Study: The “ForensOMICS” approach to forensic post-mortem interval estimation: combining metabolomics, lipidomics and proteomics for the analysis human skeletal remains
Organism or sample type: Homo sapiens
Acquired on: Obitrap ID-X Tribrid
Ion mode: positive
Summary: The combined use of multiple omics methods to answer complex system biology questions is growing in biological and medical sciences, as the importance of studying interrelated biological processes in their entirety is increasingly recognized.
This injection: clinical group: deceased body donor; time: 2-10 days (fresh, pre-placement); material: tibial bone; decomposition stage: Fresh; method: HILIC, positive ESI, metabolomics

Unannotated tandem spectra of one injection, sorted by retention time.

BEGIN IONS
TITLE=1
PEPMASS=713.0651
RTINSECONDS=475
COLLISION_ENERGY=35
89.0596 5
177.0441 41
179.0412 47
181.0382 10
230.0475 6
232.0445 11
283.0511 48
285.0481 100
287.0452 64
309.8320 4
336.0543 8
338.0518 31
340.0492 26
342.0449 8
557.2484 4
610.4534 4
623.2354 4
END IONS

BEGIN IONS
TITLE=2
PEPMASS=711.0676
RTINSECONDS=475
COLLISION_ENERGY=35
85.9656 3
88.0636 5
89.0598 5
133.0859 5
149.1153 3
177.0441 51
179.0411 22
181.0374 4
230.0475 7
232.0444 5
253.9912 3
283.0511 60
285.0481 100
287.0452 29
336.0552 12
338.0518 32
340.0474 7
391.0542 3
END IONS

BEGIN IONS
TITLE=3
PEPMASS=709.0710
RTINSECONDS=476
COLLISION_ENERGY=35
88.0638 3
112.8948 3
131.0386 3
157.1451 4
177.0441 58
177.1125 5
179.0411 13
194.0715 5
230.0480 10
269.9582 3
283.0511 100
285.0483 59
306.8926 4
336.0550 26
338.0517 19
END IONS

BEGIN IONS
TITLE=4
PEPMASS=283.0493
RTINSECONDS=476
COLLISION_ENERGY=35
89.0594 100
91.0908 41
102.0663 42
215.0250 44
END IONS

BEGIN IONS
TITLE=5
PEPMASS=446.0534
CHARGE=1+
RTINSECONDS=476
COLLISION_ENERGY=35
71.0368 100
88.0632 78
90.0763 51
91.9429 48
111.9269 49
177.0430 50
179.0400 94
198.1969 63
END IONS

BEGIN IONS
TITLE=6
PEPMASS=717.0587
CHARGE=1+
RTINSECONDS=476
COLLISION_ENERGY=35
131.1742 5
177.0441 34
179.0412 100
181.0382 61
183.0345 8
193.9073 5
274.7987 5
285.0482 39
287.0453 62
289.0423 38
334.7027 6
338.0524 9
340.0495 29
342.0463 22
344.0424 10
467.1547 6
610.3372 6
628.5461 7
END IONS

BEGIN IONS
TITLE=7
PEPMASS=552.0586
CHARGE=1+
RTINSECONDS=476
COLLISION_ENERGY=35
88.0631 25
90.9253 19
134.0880 17
143.8882 19
177.0428 100
179.0398 60
181.0372 21
187.0205 20
251.3002 18
283.0494 66
285.0460 100
287.0431 47
300.8295 22
338.0482 34
491.1970 17
518.7722 21
524.0249 20
524.8010 18
END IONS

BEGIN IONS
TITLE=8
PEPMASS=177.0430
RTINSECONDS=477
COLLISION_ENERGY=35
57.0880 78
65.9882 76
78.0969 78
91.9136 73
94.9007 85
135.9257 100
147.8930 75
153.9364 92
END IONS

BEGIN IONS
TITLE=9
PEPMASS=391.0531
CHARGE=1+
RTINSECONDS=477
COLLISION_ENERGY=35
67.8600 23
89.5664 21
92.3722 19
95.3236 18
101.3102 18
149.0225 23
166.3347 20
173.4522 35
173.4623 100
187.4916 24
201.3311 21
203.6166 20
204.6397 17
321.6233 19
330.9336 19
END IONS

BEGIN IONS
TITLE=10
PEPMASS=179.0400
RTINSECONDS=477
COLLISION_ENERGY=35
61.0195 43
73.0280 100
136.0206 93
164.0390 81
END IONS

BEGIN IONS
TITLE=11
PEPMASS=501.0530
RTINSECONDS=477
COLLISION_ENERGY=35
71.0367 17
73.0338 15
88.0633 18
135.9587 16
177.0426 59
179.0398 100
181.0368 55
194.2301 15
210.0629 16
283.0481 16
285.0454 39
287.0435 31
292.0511 15
334.3230 15
469.5239 16
END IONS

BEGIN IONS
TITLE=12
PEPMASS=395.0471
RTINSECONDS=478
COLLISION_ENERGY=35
76.0972 78
88.0631 100
115.1501 74
195.1222 78
276.2177 80
376.9576 79
END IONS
